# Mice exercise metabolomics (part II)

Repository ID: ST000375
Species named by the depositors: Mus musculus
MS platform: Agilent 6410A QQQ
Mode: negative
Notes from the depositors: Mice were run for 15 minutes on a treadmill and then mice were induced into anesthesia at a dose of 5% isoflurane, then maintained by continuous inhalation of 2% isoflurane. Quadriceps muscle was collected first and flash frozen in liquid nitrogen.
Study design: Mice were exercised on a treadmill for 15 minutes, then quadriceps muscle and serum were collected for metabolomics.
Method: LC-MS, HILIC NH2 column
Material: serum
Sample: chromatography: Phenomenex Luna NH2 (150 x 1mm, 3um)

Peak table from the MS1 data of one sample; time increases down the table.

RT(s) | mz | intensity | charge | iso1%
717 | 227.203 | 8.1e2 | - | -
718 | 172.831 | 1.9e3 | - | -
718 | 276.052 | 1.2e3 | - | -
718 | 234.922 | 1.0e3 | - | -
719 | 331.107 | 1.3e3 | - | -
719 | 276.049 | 1.3e3 | - | -
719 | 174.831 | 9.1e2 | 3 | 38
719 | 388.130 | 8.8e2 | - | -
720 | 130.994 | 1.0e3 | - | -
720 | 529.284 | 7.3e2 | - | -
721 | 326.030 | 1.1e3 | - | -
722 | 177.040 | 9.4e2 | - | -
723 | 121.031 | 9.0e2 | - | -
723 | 180.994 | 7.8e2 | - | -
725 | 330.082 | 1.2e3 | - | -
725 | 317.101 | 1.1e3 | - | -
725 | 134.974 | 7.4e2 | - | -
727 | 347.091 | 1.1e3 | - | -
727 | 136.895 | 9.5e2 | - | -
727 | 252.977 | 7.5e2 | - | -
728 | 164.836 | 9.5e2 | - | -
728 | 128.037 | 7.1e2 | - | -
731 | 326.028 | 9.7e2 | - | -
731 | 221.843 | 7.6e2 | - | -
732 | 193.056 | 1.5e3 | - | -
732 | 388.134 | 1.1e3 | - | -
732 | 177.037 | 8.4e2 | - | -
732 | 389.122 | 8.3e2 | - | -
733 | 331.109 | 1.4e3 | - | -
733 | 256.238 | 1.2e3 | - | -
734 | 433.294 | 9.6e2 | - | -
735 | 316.064 | 1.2e3 | - | -
735 | 211.065 | 7.1e2 | - | -
736 | 312.908 | 1.0e3 | - | -
736 | 288.067 | 1.0e3 | - | -
737 | 195.035 | 1.0e3 | - | -
737 | 227.202 | 8.5e2 | - | -
737 | 289.100 | 7.0e2 | - | -
738 | 134.867 | 1.6e3 | - | -
738 | 501.264 | 1.0e3 | - | -
